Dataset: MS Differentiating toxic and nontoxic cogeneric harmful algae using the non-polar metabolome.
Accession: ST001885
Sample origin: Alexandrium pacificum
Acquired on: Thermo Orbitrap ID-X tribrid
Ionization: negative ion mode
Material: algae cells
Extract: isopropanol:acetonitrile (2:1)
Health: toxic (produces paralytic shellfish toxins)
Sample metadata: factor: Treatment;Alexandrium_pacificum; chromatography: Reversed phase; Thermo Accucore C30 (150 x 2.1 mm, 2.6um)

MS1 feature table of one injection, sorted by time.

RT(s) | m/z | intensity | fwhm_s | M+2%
45 | 398.905 | 1.8e5 | 5 | -
45 | 584.813 | 1.5e5 | 4 | -
45 | 274.896 | 1.5e5 | 4 | -
45 | 596.839 | 1.5e5 | 6 | -
45 | 224.812 | 1.4e5 | 5 | -
45 | 191.922 | 1.3e5 | 6 | -
45 | 550.848 | 1.3e5 | 5 | 83
45 | 288.820 | 1.2e5 | 6 | -
45 | 585.814 | 1.2e5 | 4 | -
45 | 300.831 | 1.1e5 | 4 | -
45 | 604.871 | 1.1e5 | 5 | -
45 | 226.809 | 1.0e5 | 4 | -
45 | 184.868 | 1.0e5 | 5 | -
45 | 152.973 | 1.0e5 | 6 | -
45 | 598.837 | 1.0e5 | 5 | -
45 | 614.900 | 9.7e4 | 4 | -
45 | 330.917 | 5.7e5 | 5 | 54
45 | 320.889 | 4.6e5 | 5 | -
45 | 248.865 | 4.0e5 | 5 | -
45 | 312.857 | 3.7e5 | 5 | 51
45 | 470.834 | 3.7e5 | 5 | -
45 | 436.867 | 3.0e5 | 5 | 40
45 | 348.821 | 2.3e5 | 5 | -
45 | 289.949 | 2.2e5 | 5 | -
45 | 206.908 | 2.1e5 | 6 | -
45 | 502.918 | 2.1e5 | 8 | -
45 | 462.802 | 1.9e5 | 5 | -
45 | 464.799 | 1.7e5 | 4 | -
45 | 296.851 | 1.5e5 | 4 | -
45 | 502.857 | 1.5e5 | 4 | 86
45 | 380.844 | 1.4e5 | 4 | -
45 | 426.838 | 1.4e5 | 5 | -
45 | 408.934 | 1.2e5 | 5 | -
45 | 540.819 | 1.2e5 | 4 | -
45 | 276.954 | 1.2e5 | 8 | -
45 | 424.840 | 1.2e5 | 5 | -
45 | 318.888 | 1.1e5 | 4 | -
45 | 152.944 | 1.1e5 | 6 | -
45 | 548.851 | 1.1e5 | 6 | -
45 | 156.912 | 1.0e5 | 6 | -
45 | 484.797 | 9.8e4 | 4 | -
45 | 311.074 | 9.8e4 | 7 | -
45 | 492.829 | 9.7e4 | 4 | -
46 | 226.966 | 6.4e5 | 8 | -
46 | 279.921 | 5.7e5 | 6 | -
46 | 446.896 | 3.7e5 | 6 | -
46 | 310.860 | 2.7e5 | 6 | -
46 | 434.869 | 2.4e5 | 5 | -
46 | 445.899 | 2.1e5 | 6 | -
46 | 494.886 | 2.0e5 | 6 | -
46 | 165.940 | 1.9e5 | 6 | -
46 | 390.873 | 1.6e5 | 5 | -
46 | 594.842 | 1.3e5 | 5 | -
46 | 372.873 | 1.2e5 | 4 | -
46 | 485.858 | 1.2e5 | 4 | -
46 | 346.824 | 1.2e5 | 4 | -
46 | 297.871 | 1.1e5 | 6 | -
46 | 400.902 | 1.1e5 | 5 | -
46 | 390.934 | 1.1e5 | 7 | -
46 | 474.036 | 1.1e5 | 7 | -
46 | 305.903 | 1.0e5 | 6 | -
46 | 222.815 | 1.0e5 | 4 | -
47 | 500.920 | 4.4e5 | 8 | -
47 | 454.927 | 3.0e5 | 7 | -
47 | 182.930 | 2.6e5 | 6 | -
47 | 216.981 | 1.9e5 | 9 | -
47 | 212.940 | 1.7e5 | 5 | -
47 | 264.932 | 1.3e5 | 6 | -
47 | 265.931 | 1.2e5 | 6 | -
47 | 503.919 | 1.1e5 | 7 | -
48 | 258.062 | 2.9e5 | 8 | -
48 | 265.039 | 1.2e5 | 9 | -
48 | 239.033 | 1.1e5 | 7 | -
48 | 213.964 | 4.3e5 | 9 | -
48 | 216.049 | 4.0e5 | 4 | -
48 | 173.030 | 3.7e5 | 12 | -
48 | 266.044 | 3.3e5 | 4 | -
48 | 294.039 | 2.7e5 | 8 | -
48 | 501.921 | 2.2e5 | 8 | -
48 | 160.843 | 1.8e5 | 7 | -
48 | 161.944 | 1.7e5 | 11 | -
48 | 327.120 | 1.7e5 | 14 | -
48 | 389.937 | 1.6e5 | 9 | -
48 | 229.941 | 1.6e5 | 3 | -
48 | 193.916 | 1.6e5 | 6 | -
48 | 268.041 | 1.4e5 | 5 | -
48 | 321.038 | 1.4e5 | 4 | -
48 | 212.057 | 1.2e5 | 7 | -
48 | 264.052 | 1.0e5 | 6 | -
49 | 363.121 | 6.4e5 | 5 | 32
49 | 379.116 | 4.4e5 | 6 | -
49 | 321.111 | 3.9e5 | 6 | -
49 | 295.077 | 3.2e5 | 3 | -
49 | 296.078 | 2.3e5 | 3 | -
49 | 220.098 | 2.2e5 | 5 | -
49 | 381.132 | 2.1e5 | 4 | -
49 | 237.044 | 2.0e5 | 7 | -
49 | 371.096 | 2.0e5 | 6 | -
49 | 337.106 | 2.0e5 | 5 | -
49 | 309.111 | 1.7e5 | 4 | -
49 | 305.080 | 1.6e5 | 7 | -
49 | 289.085 | 1.5e5 | 5 | -
49 | 192.067 | 1.5e5 | 7 | -
49 | 381.113 | 1.4e5 | 5 | -
49 | 395.148 | 1.4e5 | 7 | -
49 | 295.096 | 1.4e5 | 4 | -
49 | 367.116 | 1.3e5 | 2 | -
49 | 293.117 | 1.2e5 | 6 | -
49 | 323.090 | 1.2e5 | 5 | -
49 | 240.052 | 1.2e5 | 8 | -
49 | 323.108 | 1.1e5 | 4 | -
49 | 296.036 | 1.1e5 | 7 | -
49 | 335.108 | 1.1e5 | 4 | -
49 | 291.065 | 1.0e5 | 6 | -
49 | 365.137 | 6.0e5 | 4 | 27
49 | 421.164 | 4.8e5 | 7 | -
49 | 391.153 | 4.5e5 | 6 | -
49 | 335.127 | 4.5e5 | 5 | -
49 | 349.142 | 4.5e5 | 5 | -
49 | 377.137 | 4.4e5 | 5 | -
49 | 435.179 | 4.4e5 | 6 | 36
49 | 393.132 | 4.3e5 | 4 | -
49 | 379.153 | 4.0e5 | 6 | -
49 | 409.164 | 3.8e5 | 6 | -
49 | 407.184 | 3.8e5 | 6 | -
49 | 405.132 | 3.8e5 | 7 | -
49 | 349.106 | 3.4e5 | 3 | -
49 | 375.121 | 3.3e5 | 6 | -
49 | 333.111 | 2.7e5 | 5 | -
49 | 437.159 | 2.4e5 | 6 | -
49 | 239.093 | 2.3e5 | 8 | -
49 | 167.002 | 2.3e5 | 12 | -
49 | 375.158 | 2.3e5 | 5 | -
49 | 433.164 | 2.3e5 | 7 | 44
49 | 423.143 | 2.1e5 | 6 | -
49 | 279.101 | 2.1e5 | 5 | -
49 | 353.137 | 2.0e5 | 6 | -
49 | 335.090 | 2.0e5 | 3 | -
49 | 435.143 | 2.0e5 | 5 | -
49 | 365.101 | 2.0e5 | 3 | -
49 | 279.064 | 2.0e5 | 4 | -
49 | 337.124 | 2.0e5 | 5 | -
49 | 421.127 | 1.9e5 | 6 | -
49 | 359.126 | 1.9e5 | 7 | -
49 | 391.116 | 1.7e5 | 6 | -
49 | 411.161 | 1.7e5 | 2 | -
49 | 393.150 | 1.6e5 | 4 | -
49 | 303.101 | 1.6e5 | 5 | -
49 | 351.158 | 1.6e5 | 6 | -
49 | 345.111 | 1.5e5 | 5 | -
49 | 371.126 | 1.5e5 | 8 | -
49 | 291.101 | 1.5e5 | 5 | -
49 | 467.206 | 1.5e5 | 6 | -
49 | 271.119 | 1.5e5 | 8 | -
49 | 278.908 | 1.5e5 | 6 | -
49 | 253.109 | 1.4e5 | 9 | -
49 | 347.090 | 1.4e5 | 4 | -
49 | 367.153 | 1.4e5 | 5 | -
49 | 379.134 | 1.3e5 | 6 | -
49 | 381.150 | 1.3e5 | 6 | -
49 | 341.124 | 1.3e5 | 7 | -
49 | 475.175 | 1.3e5 | 5 | -
49 | 280.047 | 1.3e5 | 3 | -
49 | 355.072 | 1.2e5 | 4 | -
49 | 403.117 | 1.2e5 | 5 | -
49 | 377.119 | 1.2e5 | 3 | -
49 | 279.124 | 1.2e5 | 7 | -
49 | 349.123 | 1.2e5 | 3 | -
49 | 409.181 | 1.2e5 | 4 | -
49 | 399.122 | 1.1e5 | 6 | -
49 | 395.129 | 1.1e5 | 4 | -
49 | 471.149 | 1.1e5 | 4 | -
49 | 332.150 | 1.1e5 | 3 | -
50 | 407.148 | 5.9e5 | 6 | 34
50 | 465.190 | 4.4e5 | 7 | 34
50 | 405.169 | 3.9e5 | 6 | -
50 | 419.148 | 3.8e5 | 6 | -
50 | 347.126 | 3.5e5 | 4 | -
50 | 363.158 | 2.8e5 | 5 | -
50 | 361.142 | 2.7e5 | 4 | -
50 | 479.206 | 2.6e5 | 7 | -
50 | 451.211 | 2.6e5 | 6 | -
50 | 361.106 | 2.1e5 | 5 | -
50 | 461.159 | 1.9e5 | 7 | -
50 | 451.174 | 1.9e5 | 7 | -
50 | 449.159 | 1.8e5 | 7 | -
50 | 385.112 | 1.7e5 | 6 | -
50 | 323.127 | 1.7e5 | 6 | -
50 | 351.139 | 1.6e5 | 5 | -
50 | 507.201 | 1.5e5 | 7 | -
50 | 369.088 | 1.5e5 | 4 | -
50 | 401.137 | 1.4e5 | 7 | -
50 | 313.129 | 1.3e5 | 8 | -
50 | 385.142 | 1.3e5 | 4 | -
50 | 425.159 | 1.3e5 | 11 | -
50 | 329.160 | 1.3e5 | 9 | -
50 | 352.995 | 1.2e5 | 6 | -
50 | 429.138 | 1.2e5 | 4 | -
50 | 459.180 | 1.1e5 | 8 | -
50 | 405.150 | 1.1e5 | 3 | -
50 | 317.116 | 1.1e5 | 2 | -
50 | 481.185 | 1.0e5 | 6 | -
50 | 335.150 | 9.9e4 | 10 | -
50 | 319.095 | 3.2e5 | 7 | -
50 | 463.175 | 2.8e5 | 6 | -
50 | 297.134 | 2.8e5 | 8 | -
50 | 461.195 | 2.0e5 | 4 | -
50 | 431.185 | 1.9e5 | 7 | -
50 | 391.134 | 1.7e5 | 7 | -
50 | 395.184 | 1.6e5 | 6 | -
50 | 533.217 | 1.5e5 | 6 | -
50 | 321.147 | 1.5e5 | 6 | -
50 | 317.124 | 1.5e5 | 7 | -
50 | 407.103 | 1.5e5 | 7 | -
50 | 337.142 | 1.5e5 | 6 | -
50 | 311.150 | 1.4e5 | 8 | -
50 | 373.142 | 1.4e5 | 7 | -
50 | 387.158 | 1.3e5 | 7 | -
50 | 465.227 | 1.3e5 | 8 | -
50 | 503.206 | 1.3e5 | 8 | -
50 | 365.173 | 1.2e5 | 4 | -
50 | 339.077 | 1.2e5 | 6 | -
50 | 321.092 | 1.2e5 | 7 | -
50 | 407.166 | 1.1e5 | 4 | -
50 | 533.254 | 1.1e5 | 9 | -
50 | 429.169 | 1.1e5 | 7 | -
50 | 323.150 | 1.1e5 | 11 | -
50 | 517.186 | 1.0e5 | 3 | -
50 | 453.208 | 1.0e5 | 6 | -
50 | 433.127 | 9.9e4 | 4 | -
51 | 155.865 | 5.1e5 | 7 | -
51 | 679.375 | 4.9e5 | 7 | 51
51 | 449.195 | 4.0e5 | 7 | 29
51 | 389.137 | 3.8e5 | 7 | -
51 | 724.506 | 3.1e5 | 8 | -
51 | 447.180 | 3.0e5 | 6 | -
51 | 437.195 | 2.7e5 | 6 | -
51 | 433.200 | 2.6e5 | 6 | -
51 | 463.211 | 2.4e5 | 5 | -
51 | 419.184 | 2.4e5 | 7 | -
51 | 431.148 | 2.3e5 | 7 | -
51 | 421.200 | 2.2e5 | 6 | -
51 | 377.173 | 2.1e5 | 7 | -
51 | 507.238 | 2.1e5 | 7 | -
51 | 359.150 | 1.9e5 | 7 | -
51 | 521.217 | 1.9e5 | 6 | -
51 | 391.189 | 1.9e5 | 6 | -
51 | 417.169 | 1.8e5 | 6 | -
51 | 352.140 | 1.7e5 | 4 | -
51 | 505.222 | 1.7e5 | 8 | -
51 | 415.153 | 1.7e5 | 7 | -
51 | 491.206 | 1.6e5 | 8 | -
51 | 485.165 | 1.6e5 | 4 | -
51 | 269.140 | 1.6e5 | 8 | -
51 | 345.155 | 1.6e5 | 8 | -
51 | 401.182 | 1.6e5 | 9 | -
51 | 489.190 | 1.6e5 | 7 | -
51 | 409.101 | 1.5e5 | 7 | -
51 | 520.151 | 1.5e5 | 8 | -
51 | 475.211 | 1.5e5 | 8 | -
51 | 315.145 | 1.5e5 | 6 | -
51 | 259.119 | 1.5e5 | 8 | -
51 | 479.170 | 1.4e5 | 4 | -
51 | 447.143 | 1.4e5 | 6 | -
51 | 527.212 | 1.4e5 | 4 | -
51 | 493.185 | 1.4e5 | 7 | -
51 | 457.208 | 1.3e5 | 10 | -
51 | 519.238 | 1.3e5 | 5 | -
51 | 383.171 | 1.3e5 | 7 | -
51 | 355.132 | 1.2e5 | 8 | -
51 | 711.469 | 1.2e5 | 6 | -
51 | 287.114 | 1.2e5 | 6 | -
51 | 422.167 | 1.2e5 | 5 | -
51 | 509.217 | 1.1e5 | 9 | -
51 | 339.145 | 1.1e5 | 8 | -
51 | 441.138 | 1.1e5 | 4 | -
51 | 579.257 | 1.1e5 | 7 | -
51 | 303.033 | 1.0e5 | 4 | -
51 | 455.154 | 1.0e5 | 3 | -
51 | 339.181 | 9.9e4 | 13 | -
51 | 301.129 | 9.9e4 | 7 | -
51 | 215.093 | 9.8e4 | 6 | -
51 | 547.233 | 9.8e4 | 7 | -
51 | 305.030 | 9.7e4 | 3 | -
52 | 288.937 | 5.8e5 | 9 | -
52 | 643.398 | 5.4e5 | 6 | 24
52 | 207.837 | 5.1e5 | 7 | -
52 | 205.840 | 4.9e5 | 7 | -
52 | 423.179 | 2.7e5 | 7 | -
52 | 403.153 | 2.6e5 | 7 | -
52 | 523.233 | 2.1e5 | 6 | -
52 | 331.095 | 1.9e5 | 8 | -
52 | 435.216 | 1.8e5 | 8 | -
52 | 483.149 | 1.7e5 | 6 | -
52 | 389.174 | 1.7e5 | 6 | -
52 | 445.164 | 1.7e5 | 6 | -
52 | 381.168 | 1.6e5 | 7 | -
52 | 417.132 | 1.6e5 | 7 | -
52 | 223.098 | 1.5e5 | 6 | -
52 | 311.114 | 1.5e5 | 7 | -
52 | 339.153 | 1.5e5 | 6 | -
52 | 241.758 | 1.5e5 | 3 | -
52 | 227.060 | 1.4e5 | 8 | -
52 | 154.869 | 1.3e5 | 6 | -
52 | 255.124 | 1.3e5 | 10 | -
52 | 535.233 | 1.3e5 | 7 | -
52 | 549.248 | 1.2e5 | 7 | -
52 | 241.109 | 1.2e5 | 9 | -
52 | 387.122 | 1.2e5 | 6 | -
52 | 355.139 | 1.2e5 | 8 | -
52 | 499.181 | 1.1e5 | 4 | -
52 | 453.190 | 1.0e5 | 5 | -
52 | 473.195 | 9.8e4 | 7 | -
52 | 269.104 | 9.7e4 | 5 | -
52 | 385.166 | 2.2e5 | 8 | -
52 | 295.119 | 2.0e5 | 7 | -
52 | 353.160 | 1.7e5 | 8 | -
52 | 229.091 | 1.6e5 | 6 | -
52 | 565.242 | 1.6e5 | 4 | -
52 | 187.098 | 1.5e5 | 7 | -
52 | 519.201 | 1.5e5 | 6 | -
52 | 283.119 | 1.5e5 | 8 | -
52 | 201.113 | 1.5e5 | 5 | -
52 | 385.187 | 1.4e5 | 9 | -
52 | 273.135 | 1.3e5 | 8 | -
52 | 243.756 | 1.3e5 | 4 | -
52 | 543.207 | 1.2e5 | 4 | -
52 | 471.186 | 1.1e5 | 4 | -
52 | 267.124 | 1.1e5 | 11 | -
52 | 467.154 | 1.0e5 | 7 | -
52 | 405.205 | 1.0e5 | 6 | -
52 | 381.155 | 9.9e4 | 3 | -
52 | 697.315 | 9.9e4 | 7 | -
52 | 395.208 | 9.8e4 | 9 | -
53 | 325.129 | 4.2e5 | 7 | -
53 | 497.335 | 3.4e5 | 7 | -
53 | 195.103 | 2.1e5 | 7 | -
53 | 493.222 | 1.9e5 | 7 | -
53 | 477.190 | 1.9e5 | 8 | -
53 | 239.761 | 1.8e5 | 6 | -
53 | 209.834 | 1.8e5 | 6 | -
53 | 299.150 | 1.7e5 | 8 | -
53 | 357.155 | 1.6e5 | 8 | -
53 | 431.193 | 1.6e5 | 7 | -
53 | 257.104 | 1.5e5 | 8 | -
53 | 313.166 | 1.5e5 | 7 | -
53 | 157.863 | 1.4e5 | 7 | -
53 | 413.182 | 1.3e5 | 9 | -
53 | 399.202 | 1.3e5 | 12 | -
53 | 447.216 | 1.2e5 | 6 | -
53 | 457.193 | 1.2e5 | 10 | -
53 | 369.155 | 1.1e5 | 9 | -
53 | 501.271 | 1.1e5 | 12 | -
53 | 385.119 | 1.1e5 | 5 | -
53 | 441.213 | 1.1e5 | 9 | -
53 | 489.227 | 1.0e5 | 9 | -
53 | 317.160 | 1.0e5 | 5 | -
53 | 495.201 | 9.9e4 | 6 | -
53 | 242.177 | 3.7e5 | 6 | -
53 | 271.167 | 3.0e5 | 6 | -
53 | 403.197 | 2.3e5 | 8 | -
53 | 459.224 | 1.8e5 | 8 | -
53 | 243.124 | 1.6e5 | 7 | -
53 | 173.435 | 1.6e5 | 12 | -
53 | 429.213 | 1.6e5 | 9 | -
53 | 343.176 | 1.5e5 | 7 | -
53 | 327.145 | 1.5e5 | 10 | -
53 | 293.140 | 1.4e5 | 9 | -
53 | 341.160 | 1.4e5 | 7 | -
53 | 477.227 | 1.4e5 | 7 | -
53 | 415.161 | 1.3e5 | 8 | -
53 | 237.114 | 1.3e5 | 6 | -
53 | 265.109 | 1.2e5 | 7 | -
53 | 325.166 | 1.2e5 | 4 | -
53 | 297.171 | 1.2e5 | 12 | -
53 | 167.834 | 1.1e5 | 8 | -
53 | 431.171 | 1.1e5 | 8 | -
53 | 417.177 | 1.1e5 | 7 | -
53 | 257.140 | 1.1e5 | 9 | -
53 | 246.960 | 1.1e5 | 15 | -
53 | 291.124 | 1.0e5 | 6 | -
53 | 709.453 | 1.0e5 | 9 | -
53 | 227.093 | 9.9e4 | 7 | -
53 | 529.267 | 9.9e4 | 8 | -
53 | 381.192 | 9.7e4 | 12 | -
54 | 209.085 | 6.2e5 | 6 | -
54 | 163.840 | 4.4e5 | 8 | -
54 | 1009.705 | 3.5e5 | 4 | -
54 | 707.344 | 3.4e5 | 13 | -
54 | 661.338 | 2.9e5 | 14 | -
54 | 255.823 | 2.5e5 | 8 | -
54 | 371.171 | 2.3e5 | 7 | -
54 | 651.411 | 1.9e5 | 8 | -
54 | 343.139 | 1.7e5 | 9 | -
54 | 520.350 | 1.6e5 | 4 | -
54 | 369.192 | 1.6e5 | 11 | -
54 | 379.108 | 1.5e5 | 7 | -
54 | 445.208 | 1.5e5 | 5 | -
54 | 417.213 | 1.4e5 | 8 | -
54 | 373.187 | 1.4e5 | 9 | -
